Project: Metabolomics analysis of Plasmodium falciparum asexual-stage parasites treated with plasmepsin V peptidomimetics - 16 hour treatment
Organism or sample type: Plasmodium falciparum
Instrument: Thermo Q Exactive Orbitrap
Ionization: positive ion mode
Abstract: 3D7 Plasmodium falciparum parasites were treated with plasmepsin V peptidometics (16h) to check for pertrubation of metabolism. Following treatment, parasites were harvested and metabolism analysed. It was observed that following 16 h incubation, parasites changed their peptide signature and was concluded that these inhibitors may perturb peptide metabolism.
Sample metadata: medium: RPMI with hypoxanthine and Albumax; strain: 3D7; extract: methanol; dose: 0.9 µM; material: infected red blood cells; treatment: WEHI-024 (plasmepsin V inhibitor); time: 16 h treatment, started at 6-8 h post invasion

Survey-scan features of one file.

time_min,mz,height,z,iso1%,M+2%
9.28,706.338,4.5e4,-,-,-
9.28,665.821,4.4e4,-,-,-
9.30,373.233,1.8e5,-,-,-
9.30,210.133,1.5e5,-,-,-
9.30,621.855,1.4e5,-,-,-
9.30,658.774,9.1e4,-,-,-
9.30,114.091,8.6e4,-,-,-
9.30,104.070,7.7e4,-,-,-
9.30,258.279,5.9e4,-,-,-
9.30,393.311,5.0e4,-,-,-
9.30,151.032,4.8e4,-,-,-
9.30,235.921,4.4e4,-,-,-
9.30,969.274,4.4e4,-,-,-
9.30,678.151,4.2e4,-,-,-
9.31,462.850,7.7e4,-,-,-
9.31,387.248,3.8e4,-,-,-
9.33,1010.766,1.3e5,-,-,-
9.33,506.873,6.1e4,-,-,-
9.33,495.883,5.2e4,-,-,-
9.33,1262.712,4.7e4,-,-,-
9.33,619.184,4.4e4,-,-,-
9.33,675.338,4.0e4,-,-,-
9.34,537.873,9.3e4,-,-,-
9.34,464.334,8.6e4,-,-,-
9.34,780.802,5.6e4,-,-,-
9.34,212.128,4.8e4,-,-,-
9.34,340.326,4.8e4,-,-,-
9.34,132.965,4.4e4,-,-,-
9.34,528.855,4.3e4,-,-,-
9.36,114.066,2.3e5,-,-,-
9.36,466.843,6.0e4,-,-,-
9.36,759.318,5.8e4,-,-,-
9.36,843.299,4.2e4,-,-,-
9.36,497.855,4.2e4,-,-,-
9.36,299.712,3.3e4,-,-,-
9.38,1094.746,8.5e4,-,-,-
9.38,456.352,6.2e4,-,-,-
9.38,1189.719,6.0e4,-,-,-
9.38,114.055,4.5e4,-,-,-
9.38,499.828,4.4e4,-,-,-
9.38,664.348,4.0e4,-,-,-
9.39,979.764,7.2e4,-,-,-
9.39,162.076,5.3e4,-,-,-
9.39,435.854,4.1e4,-,-,-
9.41,698.788,4.9e4,-,-,-
9.41,1147.732,4.7e4,-,-,-
9.41,348.772,4.3e4,-,-,-
9.41,927.284,4.0e4,-,-,-
9.42,158.117,8.3e4,-,-,-
9.42,343.197,7.1e4,-,-,-
9.42,1116.731,5.4e4,-,-,-
9.42,948.764,5.2e4,-,-,-
9.42,874.304,4.6e4,-,-,-
9.44,340.204,4.8e4,-,-,-
9.46,508.846,8.7e4,-,-,-
9.46,302.565,6.0e4,-,-,-
9.46,413.790,6.0e4,-,-,-
9.47,192.123,1.2e5,-,-,-
9.47,188.032,4.6e4,-,-,-
9.47,657.168,4.2e4,-,-,-
9.47,801.312,4.1e4,-,-,-
9.49,250.188,5.1e4,-,-,-
9.49,352.753,4.3e4,-,-,-
9.49,304.248,4.2e4,-,-,-
9.50,225.098,1.5e5,-,-,-
9.50,200.128,6.2e4,-,-,-
9.50,230.247,4.0e4,-,-,-
9.50,832.311,3.8e4,-,-,-
9.52,592.802,5.8e4,-,-,-
9.52,212.122,4.9e4,-,-,-
9.52,782.774,4.6e4,-,-,-
9.54,279.159,1.6e5,-,-,-
9.54,227.152,5.6e4,-,-,-
9.54,300.706,4.0e4,-,-,-
9.54,145.097,3.9e4,-,-,-
9.54,340.718,3.3e4,-,-,-
9.55,276.195,7.2e4,-,-,-
9.55,151.096,6.2e4,-,-,-
9.55,342.265,4.4e4,-,-,-
9.55,928.755,4.3e4,-,-,-
9.55,1262.709,4.2e4,-,-,-
9.55,675.339,4.0e4,-,-,-
9.55,230.140,3.7e4,-,-,-
9.58,172.116,4.2e4,-,-,-
9.58,340.191,4.1e4,-,-,-
9.58,633.851,4.0e4,-,-,-
9.60,677.210,1.2e5,-,-,-
9.60,219.097,1.2e5,-,-,-
9.60,300.204,8.4e4,-,-,-
9.60,340.302,7.6e4,-,-,-
9.60,236.073,7.5e4,-,-,-
9.60,174.076,6.0e4,-,-,-
9.60,148.039,5.9e4,-,-,-
9.60,200.098,4.8e4,-,-,-
9.60,226.180,4.6e4,-,-,-
9.61,347.124,1.3e5,-,-,-
9.61,235.688,5.5e4,-,-,-
9.61,340.203,5.2e4,-,-,-
9.63,340.327,5.0e4,-,-,-
9.63,212.129,4.9e4,-,-,-
